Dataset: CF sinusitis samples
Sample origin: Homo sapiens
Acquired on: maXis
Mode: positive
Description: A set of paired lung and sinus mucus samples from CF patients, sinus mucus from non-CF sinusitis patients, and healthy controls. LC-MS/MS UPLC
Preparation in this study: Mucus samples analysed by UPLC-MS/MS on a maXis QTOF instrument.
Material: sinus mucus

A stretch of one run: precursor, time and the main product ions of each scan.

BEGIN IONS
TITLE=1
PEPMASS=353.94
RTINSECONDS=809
156.89 485
204.93 657
224.92 435
236.92 500
253.52 528
263.38 542
266.38 457
270.24 471
270.91 592
271.93 549
276.89 706
278.42 514
284.90 535
292.41 450
292.90 528
294.90 999
295.81 542
306.94 450
309.88 464
312.44 671
329.90 521
349.90 514
END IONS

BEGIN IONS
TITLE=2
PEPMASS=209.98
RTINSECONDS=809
122.95 347
124.97 341
134.98 359
138.97 376
140.96 652
142.95 335
143.94 405
144.99 482
152.95 400
154.91 341
155.43 417
158.93 570
158.97 999
168.92 388
168.96 382
170.09 470
170.96 452
174.90 317
178.92 646
189.93 347
194.91 717
196.95 435
END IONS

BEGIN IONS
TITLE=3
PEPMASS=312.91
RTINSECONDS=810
118.00 385
170.93 330
176.94 415
196.92 360
214.93 325
221.93 345
232.94 535
237.93 345
245.87 330
258.88 460
260.93 999
264.94 335
272.89 405
273.39 340
280.85 440
286.56 330
289.91 350
290.90 589
291.40 619
299.91 330
306.95 350
307.40 330
END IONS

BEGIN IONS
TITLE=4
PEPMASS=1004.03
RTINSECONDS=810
58.19 121
147.07 462
311.04 45
350.63 250
535.33 477
707.32 454
840.67 310
850.67 272
868.62 288
870.10 204
880.63 416
894.76 394
908.92 106
921.07 98
943.08 144
943.99 999
945.02 242
946.07 106
END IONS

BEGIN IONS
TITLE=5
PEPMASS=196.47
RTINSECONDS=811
104.95 280
114.95 258
118.93 222
120.95 293
134.95 773
138.96 657
139.93 218
139.95 258
143.96 231
152.95 355
156.96 613
157.04 329
165.14 231
165.98 320
170.96 284
171.97 355
173.46 298
174.97 999
175.00 289
175.97 222
186.95 306
190.92 231
END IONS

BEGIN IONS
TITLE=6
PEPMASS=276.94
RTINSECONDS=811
114.92 616
134.94 999
160.93 536
162.92 543
177.90 543
185.90 543
189.93 623
191.94 576
193.89 527
194.91 767
198.93 847
200.95 567
202.92 583
216.94 895
221.93 903
228.60 616
228.94 616
240.91 599
242.45 591
246.12 591
251.44 583
252.46 576
END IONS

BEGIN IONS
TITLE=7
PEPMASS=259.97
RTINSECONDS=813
106.96 154
162.92 165
164.93 238
170.96 150
183.90 141
198.92 196
200.93 670
206.93 152
215.94 143
218.94 761
222.94 146
224.94 143
229.93 141
233.04 161
234.93 174
234.96 141
235.95 183
236.95 999
238.95 152
252.95 148
254.96 335
256.96 232
END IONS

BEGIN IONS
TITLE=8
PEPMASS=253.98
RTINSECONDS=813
132.93 518
160.18 545
165.91 545
167.92 563
171.09 545
171.92 545
174.90 527
185.91 781
186.40 681
189.93 718
194.91 999
197.94 590
198.92 472
199.42 563
200.94 481
216.93 972
221.93 608
222.93 536
230.93 718
231.91 563
234.95 663
248.94 563
END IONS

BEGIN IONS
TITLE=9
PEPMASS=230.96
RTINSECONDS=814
116.94 382
130.94 362
132.90 476
139.01 382
140.92 429
148.91 449
152.95 362
158.93 999
162.02 362
168.93 382
170.96 429
172.91 416
173.93 496
174.43 496
174.67 369
176.95 389
192.44 442
194.91 892
199.42 402
200.95 476
201.92 375
230.93 718
END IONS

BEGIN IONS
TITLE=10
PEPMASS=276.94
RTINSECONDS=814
97.99 582
99.99 669
152.95 782
162.94 556
170.96 608
180.95 573
192.41 556
192.94 747
210.90 686
212.95 999
213.90 556
214.89 704
233.94 643
234.95 808
236.43 764
236.95 704
237.93 608
238.92 617
240.91 669
252.97 660
256.89 591
259.96 599
END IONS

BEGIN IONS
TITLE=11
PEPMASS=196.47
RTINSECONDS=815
101.98 116
118.94 110
120.96 118
121.03 122
131.96 128
133.98 140
135.94 145
136.93 108
138.95 401
140.95 106
141.49 134
156.97 401
157.97 126
158.98 134
161.95 130
162.45 118
174.97 999
175.97 134
182.47 118
188.07 110
191.94 140
194.91 110
END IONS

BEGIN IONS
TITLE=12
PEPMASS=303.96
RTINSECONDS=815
112.92 487
142.01 520
185.42 487
191.89 479
199.91 487
207.93 669
222.90 669
230.94 520
233.90 570
235.88 561
239.93 487
240.44 512
242.92 842
243.90 528
244.92 512
252.44 578
260.92 999
262.41 570
262.93 669
282.42 677
298.40 537
300.41 495
END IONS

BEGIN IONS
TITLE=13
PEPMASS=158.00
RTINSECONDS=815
88.95 534
89.95 379
97.96 542
104.94 405
106.96 663
111.96 86
116.93 853
120.95 999
122.95 336
124.97 388
129.06 284
133.98 439
134.94 982
138.95 396
142.98 388
148.95 379
151.91 370
END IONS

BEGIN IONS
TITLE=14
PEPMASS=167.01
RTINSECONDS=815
84.96 396
103.05 325
104.01 444
105.07 476
124.00 491
132.92 119
133.99 999
135.10 516
136.95 491
142.98 507
153.97 523
165.15 389
END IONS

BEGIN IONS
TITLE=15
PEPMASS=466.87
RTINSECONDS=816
200.00 504
214.91 504
222.92 495
274.89 504
291.90 621
310.91 558
312.91 594
320.86 594
345.83 576
351.31 513
358.80 522
368.85 594
370.35 612
370.89 873
371.88 513
383.85 522
386.84 495
387.90 504
388.20 540
393.36 999
428.84 540
443.16 504
END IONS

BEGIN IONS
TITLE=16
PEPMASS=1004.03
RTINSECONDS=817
196.96 350
199.28 95
204.09 240
226.12 210
287.08 210
374.27 120
384.14 45
798.11 315
826.61 240
829.59 175
853.61 185
858.10 250
861.09 190
866.17 230
883.59 340
889.61 225
895.54 230
944.01 999
944.99 235
945.10 125
946.01 170
948.83 205
END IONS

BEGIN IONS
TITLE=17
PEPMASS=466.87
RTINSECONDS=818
300.90 738
313.92 630
323.22 621
326.33 585
332.48 504
333.85 630
334.34 630
341.49 585
350.88 576
352.88 639
353.88 576
358.36 504
367.85 504
368.13 639
370.88 999
372.91 522
376.31 567
385.34 531
388.90 693
390.88 522
395.33 630
397.85 549
END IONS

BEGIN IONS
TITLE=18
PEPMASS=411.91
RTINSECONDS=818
292.90 721
303.84 292
305.37 287
310.91 497
314.85 880
316.85 735
318.88 292
323.22 356
331.39 324
332.87 474
334.87 712
336.86 433
338.93 319
350.88 602
352.87 292
353.88 397
358.87 315
365.27 306
368.89 497
370.88 999
371.89 351
378.37 315
END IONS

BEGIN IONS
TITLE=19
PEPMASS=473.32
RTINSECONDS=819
200.07 538
269.12 503
301.91 566
311.83 419
311.86 510
335.12 440
337.87 412
354.84 440
367.86 608
376.85 454
382.84 468
384.84 440
392.84 440
398.35 461
398.38 412
399.50 433
428.83 440
432.90 447
446.85 433
448.84 412
462.32 503
473.32 999
END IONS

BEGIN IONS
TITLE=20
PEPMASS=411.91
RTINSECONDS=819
256.88 669
270.48 376
270.96 360
288.18 324
289.50 360
305.85 314
307.56 340
316.85 999
317.87 314
318.85 360
321.88 366
330.22 319
332.87 598
334.86 953
348.40 366
349.86 345
350.87 561
352.87 489
354.88 391
356.85 340
357.88 458
370.88 912
END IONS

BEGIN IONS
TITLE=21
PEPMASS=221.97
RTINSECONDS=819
115.94 162
122.95 533
134.94 315
138.96 201
140.96 999
150.95 154
152.95 405
155.92 181
156.97 312
158.97 689
159.00 167
163.91 187
164.45 184
167.94 154
173.99 173
174.99 193
176.90 167
176.98 310
181.93 170
182.94 156
191.94 162
200.95 229
END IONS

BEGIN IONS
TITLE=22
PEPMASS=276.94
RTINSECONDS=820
134.94 876
144.93 469
157.93 569
177.91 615
190.47 515
192.88 538
194.90 622
198.93 799
203.10 577
206.90 500
210.92 553
216.95 999
218.94 476
223.95 538
224.15 492
231.93 492
233.90 607
236.94 653
237.92 522
252.95 500
253.42 476
258.91 669
END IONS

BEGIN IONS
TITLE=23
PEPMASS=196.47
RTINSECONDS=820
101.94 317
117.94 265
125.00 265
131.98 343
135.94 230
137.45 274
138.95 521
139.95 235
141.97 261
143.95 256
152.95 534
156.96 995
157.96 252
162.94 243
166.96 269
167.93 243
173.00 256
174.48 278
174.97 999
182.97 274
192.45 334
192.99 235
END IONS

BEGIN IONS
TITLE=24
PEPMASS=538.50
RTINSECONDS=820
280.95 221
366.86 221
377.87 248
386.63 255
389.86 282
395.49 679
414.14 259
424.47 324
432.49 248
433.47 263
434.83 336
442.49 343
451.50 640
453.86 233
457.77 225
459.83 271
467.32 221
473.79 240
489.49 255
498.49 770
506.82 233
507.49 999
END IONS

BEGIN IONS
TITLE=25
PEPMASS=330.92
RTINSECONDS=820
118.00 885
156.92 536
172.96 617
176.98 552
182.94 536
203.88 674
209.95 479
230.94 512
232.89 495
241.34 528
260.92 999
262.37 723
267.91 503
268.90 609
270.43 772
281.89 934
282.89 512
289.39 593
290.90 658
300.40 601
300.91 528
315.38 503
END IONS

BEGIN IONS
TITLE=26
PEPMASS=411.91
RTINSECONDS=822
107.01 280
274.90 263
285.84 263
292.91 364
298.43 294
310.92 302
311.82 377
316.85 451
321.40 355
334.87 999
335.86 434
340.89 294
352.87 416
353.87 298
354.87 355
361.86 324
363.80 285
368.89 495
370.88 811
371.88 368
389.90 272
407.25 280
END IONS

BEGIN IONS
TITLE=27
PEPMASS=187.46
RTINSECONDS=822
88.94 527
100.99 581
103.96 672
116.95 527
118.96 527
121.97 999
122.95 572
124.98 590
131.97 509
134.10 527
142.99 554
144.99 509
147.46 645
150.07 599
151.99 736
152.95 518
164.91 518
172.47 572
172.95 581
174.99 618
176.94 618
183.95 590
END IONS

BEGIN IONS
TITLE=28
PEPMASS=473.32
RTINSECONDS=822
280.94 230
294.91 235
300.92 239
308.41 285
323.89 276
368.98 276
370.81 239
378.83 267
385.91 276
388.31 226
395.86 226
396.55 239
396.85 295
398.84 262
410.89 253
412.01 322
412.84 285
413.27 359
447.36 327
450.86 230
464.84 262
473.32 999
END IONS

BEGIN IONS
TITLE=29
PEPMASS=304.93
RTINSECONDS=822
200.95 569
222.90 609
224.43 479
224.93 520
228.97 487
230.94 503
233.90 495
243.91 512
244.91 999
252.42 544
254.44 674
260.92 536
261.92 528
262.93 788
263.91 707
265.90 641
268.93 560
269.93 479
277.95 552
290.44 536
290.90 503
305.16 666
END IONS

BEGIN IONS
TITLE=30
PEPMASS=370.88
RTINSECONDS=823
205.91 537
216.93 537
237.88 592
254.87 666
264.87 712
269.93 712
270.92 611
283.89 574
290.91 999
291.90 555
291.99 712
295.86 527
300.90 583
302.38 583
306.87 583
311.06 527
311.92 592
316.86 629
318.86 638
335.97 675
339.91 546
370.89 611
END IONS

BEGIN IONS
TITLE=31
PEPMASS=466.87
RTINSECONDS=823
157.10 257
323.23 266
330.91 302
334.87 229
339.81 252
352.88 358
365.19 445
366.88 238
370.89 999
372.82 321
379.84 257
384.79 261
384.87 298
387.86 280
388.90 238
392.82 229
394.85 335
396.86 238
404.85 275
407.34 243
409.35 270
438.38 280
END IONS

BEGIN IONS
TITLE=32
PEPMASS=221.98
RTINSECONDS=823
97.97 207
98.00 217
101.95 333
116.92 217
134.94 517
140.92 197
140.96 611
140.99 207
144.95 246
152.95 734
158.97 999
162.94 304
168.97 369
176.98 627
180.95 349
182.94 249
184.46 239
191.92 213
195.44 220
198.92 217
199.99 310
202.43 233
END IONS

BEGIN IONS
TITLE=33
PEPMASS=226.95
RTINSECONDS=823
97.99 630
101.95 642
105.94 375
118.97 434
122.97 399
128.96 410
141.96 375
144.00 999
152.95 410
154.44 392
160.90 422
162.01 416
163.94 684
168.90 392
170.97 369
183.49 380
183.94 422
184.97 761
188.92 672
191.94 749
199.06 399
200.94 387
END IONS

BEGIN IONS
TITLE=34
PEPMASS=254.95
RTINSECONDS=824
115.96 503
165.93 559
173.09 566
178.02 496
183.91 488
185.91 606
190.93 527
194.91 527
198.01 488
198.93 661
199.90 535
200.93 496
201.45 519
202.41 511
203.92 559
214.92 566
216.94 920
229.94 653
234.95 999
238.95 976
252.96 606
254.93 488
END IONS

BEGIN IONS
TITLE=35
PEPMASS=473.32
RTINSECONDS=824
98.97 195
150.01 195
203.90 188
212.06 188
214.07 195
268.13 195
313.21 192
329.00 259
335.86 195
355.46 212
371.87 222
374.85 188
374.89 205
375.86 246
381.34 188
390.86 229
395.84 215
396.15 256
405.85 192
433.35 222
434.87 212
473.32 999
END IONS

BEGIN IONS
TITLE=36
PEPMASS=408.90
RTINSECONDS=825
123.12 683
177.17 526
258.84 535
263.15 622
266.43 771
282.92 639
311.16 561
316.85 535
319.87 596
321.42 701
327.88 859
329.89 579
330.84 561
334.86 622
338.90 587
341.24 736
342.91 605
352.87 579
357.89 710
362.54 570
368.89 999
370.88 850
END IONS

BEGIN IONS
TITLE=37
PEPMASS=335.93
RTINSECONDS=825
97.56 375
197.94 399
228.91 525
243.26 497
259.09 399
261.37 387
262.93 375
276.89 508
284.88 393
285.40 381
287.14 381
289.40 375
290.87 479
292.39 375
294.75 485
294.91 999
302.94 393
311.20 381
312.91 930
314.90 404
322.90 416
323.89 445
END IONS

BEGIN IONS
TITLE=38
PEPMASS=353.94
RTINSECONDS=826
157.02 503
224.39 496
232.94 519
236.91 999
246.37 519
252.94 496
273.96 559
284.91 607
292.93 519
294.91 903
297.98 559
300.91 935
304.87 591
304.90 527
306.39 576
321.40 607
322.90 663
325.90 559
326.41 527
328.83 623
331.22 639
348.19 536
END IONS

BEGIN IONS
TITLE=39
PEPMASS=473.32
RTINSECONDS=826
51.22 439
124.09 439
200.06 935
268.12 468
269.12 439
270.14 545
276.93 439
290.88 411
303.89 418
309.13 404
312.84 453
329.32 411
337.19 411
349.87 439
370.24 460
370.84 432
370.90 460
374.46 425
389.84 567
398.84 545
404.87 418
473.32 999
END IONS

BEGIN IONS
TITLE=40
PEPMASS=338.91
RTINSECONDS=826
169.02 614
216.92 632
221.93 706
225.91 578
231.91 669
234.53 697
245.87 623
252.36 651
257.43 578
258.90 660
261.93 651
268.42 715
269.92 752
274.90 687
277.92 632
278.91 999
287.88 678
293.89 669
300.90 724
302.89 752
303.90 605
318.88 907
END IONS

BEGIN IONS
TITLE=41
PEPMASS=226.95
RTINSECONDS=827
98.96 590
113.96 450
119.98 331
142.98 331
143.01 362
144.00 999
145.93 471
156.94 352
163.94 828
169.97 342
172.92 347
174.95 336
175.44 357
177.92 362
182.94 590
184.97 471
191.94 357
192.95 342
193.95 342
194.45 383
200.95 347
201.95 336
END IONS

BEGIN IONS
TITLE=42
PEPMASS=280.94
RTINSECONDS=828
181.92 521
182.98 478
183.04 500
201.91 426
202.92 433
203.92 500
213.92 536
215.89 536
222.43 478
224.89 514
235.42 426
236.96 441
238.94 426
239.94 999
243.95 433
251.93 433
252.41 485
252.92 441
256.35 514
259.90 543
262.93 426
263.91 632
END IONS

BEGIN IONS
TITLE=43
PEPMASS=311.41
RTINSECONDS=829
136.01 491
157.05 531
172.96 500
192.90 507
202.89 563
204.94 571
210.92 539
221.92 555
224.91 928
227.92 531
232.93 840
234.87 491
238.93 650
240.90 547
242.91 611
246.37 516
255.60 500
255.91 547
269.92 523
284.91 634
288.93 626
294.93 999
END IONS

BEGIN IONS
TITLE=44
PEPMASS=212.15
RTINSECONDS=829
106.97 764
115.95 349
116.94 385
118.00 355
124.97 999
128.99 379
133.98 849
134.94 505
140.96 415
142.99 403
143.48 355
144.48 433
154.96 397
168.97 349
170.96 367
176.98 957
190.46 391
190.92 427
194.91 500
200.43 530
200.95 391
201.44 409
END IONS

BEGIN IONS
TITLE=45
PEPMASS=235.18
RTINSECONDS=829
134.10 450
143.09 432
147.96 432
152.96 401
155.92 789
160.91 542
165.90 426
168.92 999
172.91 389
173.93 413
173.96 419
178.92 438
180.92 389
182.91 432
198.92 487
200.93 833
200.95 462
203.06 401
204.42 413
213.93 469
216.94 623
234.95 469
END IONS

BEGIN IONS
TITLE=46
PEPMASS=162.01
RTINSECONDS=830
88.95 389
97.96 786
97.99 617
102.09 478
106.96 426
115.97 588
118.94 463
119.08 404
122.02 955
124.97 521
125.04 382
129.05 455
133.98 999
134.94 800
134.98 397
135.11 375
137.03 389
137.45 632
140.97 389
145.05 360
156.96 713
158.97 389
END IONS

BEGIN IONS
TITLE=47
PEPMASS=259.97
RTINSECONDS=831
101.95 205
152.95 119
154.91 138
160.96 144
179.01 125
195.92 127
198.92 257
200.93 680
201.93 297
207.88 136
216.94 253
218.94 577
219.44 127
219.94 190
231.44 136
234.95 186
236.95 999
237.55 119
237.94 211
238.95 192
252.95 125
259.91 138
END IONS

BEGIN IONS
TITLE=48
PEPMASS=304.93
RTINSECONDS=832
169.06 519
188.87 519
204.88 466
209.88 440
212.92 373
220.92 373
222.87 386
225.89 486
232.90 413
236.92 393
237.88 786
238.41 446
251.91 546
255.89 380
256.88 373
260.92 686
263.91 999
267.91 386
270.42 446
281.43 793
282.43 400
303.20 400
END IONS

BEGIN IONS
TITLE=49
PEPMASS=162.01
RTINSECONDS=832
97.99 196
101.95 588
113.97 275
116.93 486
120.08 173
122.02 219
122.95 280
124.97 261
125.93 238
133.49 247
133.98 999
135.11 294
135.94 173
140.03 430
140.96 238
141.95 229
146.08 257
149.12 252
150.91 215
154.99 247
156.96 177
157.99 350
END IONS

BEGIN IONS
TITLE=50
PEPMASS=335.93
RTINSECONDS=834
152.96 598
217.10 590
243.60 647
245.37 557
254.88 672
258.88 876
258.91 540
265.91 540
274.38 565
276.90 500
281.41 540
292.91 557
293.90 532
294.90 647
294.92 950
296.70 516
296.92 999
298.83 508
304.90 516
308.92 704
310.92 516
312.91 614
END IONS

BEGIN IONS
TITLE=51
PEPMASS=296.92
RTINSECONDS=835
109.11 369
158.93 969
167.92 484
176.91 497
191.98 369
207.07 430
230.94 375
233.90 369
242.93 484
245.89 369
251.92 375
252.91 412
254.35 515
254.91 369
258.39 466
261.42 454
265.91 436
269.92 636
275.91 375
276.40 478
278.90 999
280.92 442
END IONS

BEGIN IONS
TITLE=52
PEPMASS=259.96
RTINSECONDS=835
155.94 172
164.41 154
178.91 149
181.42 160
182.92 149
197.41 158
198.92 303
199.94 163
200.93 405
201.91 170
211.40 190
212.94 154
216.93 289
217.44 145
217.94 151
218.94 560
220.93 142
229.91 145
236.95 999
237.95 194
238.95 203
254.96 495
END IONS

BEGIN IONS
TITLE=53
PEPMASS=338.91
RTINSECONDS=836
174.90 428
182.90 435
194.91 450
198.03 421
221.92 507
224.91 606
243.40 471
245.40 450
259.90 442
268.93 414
270.93 457
276.91 457
288.44 478
291.40 442
294.91 785
296.92 999
299.41 507
299.90 742
309.42 478
317.34 492
320.88 450
338.92 464
END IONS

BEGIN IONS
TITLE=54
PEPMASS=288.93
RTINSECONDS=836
97.99 999
132.93 743
134.02 553
146.01 487
158.93 471
159.90 553
166.94 726
169.91 570
176.90 595
182.97 512
192.47 512
194.44 528
209.88 834
212.94 611
228.16 751
230.93 512
231.44 561
239.94 537
248.42 578
248.95 561
268.42 561
272.94 611
END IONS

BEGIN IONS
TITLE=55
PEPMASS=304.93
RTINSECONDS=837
140.99 174
151.04 160
164.95 172
175.91 160
185.90 185
185.93 177
196.89 158
205.45 163
213.93 160
227.89 379
227.92 177
231.95 163
237.88 208
237.94 183
238.88 163
240.43 169
240.94 210
245.89 280
263.91 999
269.92 191
273.40 169
273.42 185
END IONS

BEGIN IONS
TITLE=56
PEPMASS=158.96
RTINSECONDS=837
88.95 503
101.95 496
116.93 473
117.08 368
121.03 488
122.95 315
124.98 518
133.98 443
134.94 826
134.98 999
135.98 330
136.98 458
137.94 473
138.93 330
140.96 315
142.99 541
150.95 346
152.96 421
153.95 473
156.94 421
156.96 300
158.97 278
END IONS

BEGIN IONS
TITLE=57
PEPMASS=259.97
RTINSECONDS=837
98.00 187
133.98 219
169.95 209
172.96 254
178.92 263
182.00 206
184.98 197
189.42 203
200.93 612
210.92 181
216.94 263
216.98 187
218.93 631
219.94 270
228.92 216
234.95 434
236.95 999
238.92 270
238.95 190
252.95 260
252.98 200
254.96 590
END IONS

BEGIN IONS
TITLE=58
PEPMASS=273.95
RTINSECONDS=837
134.94 652
156.95 453
158.94 527
170.96 397
186.93 478
192.94 652
199.92 453
203.15 403
204.40 459
208.93 403
214.92 620
221.93 428
232.93 552
233.92 447
234.95 999
239.42 410
239.94 410
242.43 403
250.94 472
252.97 465
260.91 428
269.92 552
END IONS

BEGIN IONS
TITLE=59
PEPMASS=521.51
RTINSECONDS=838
339.47 608
377.48 572
386.47 590
386.97 627
395.49 627
397.36 599
397.47 545
399.46 645
404.49 590
418.90 536
424.47 999
424.87 536
434.84 736
442.49 899
448.47 554
451.22 554
454.85 618
466.33 636
489.51 681
498.50 608
498.99 563
508.00 663
END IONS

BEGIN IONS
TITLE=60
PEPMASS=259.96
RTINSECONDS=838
115.97 257
128.96 170
162.96 149
181.99 234
182.91 151
188.97 156
195.94 160
198.92 339
200.93 999
203.44 149
206.44 147
206.92 154
216.93 282
218.44 222
218.94 380
234.95 289
235.95 156
236.95 820
237.95 186
238.94 247
253.95 149
254.96 456
END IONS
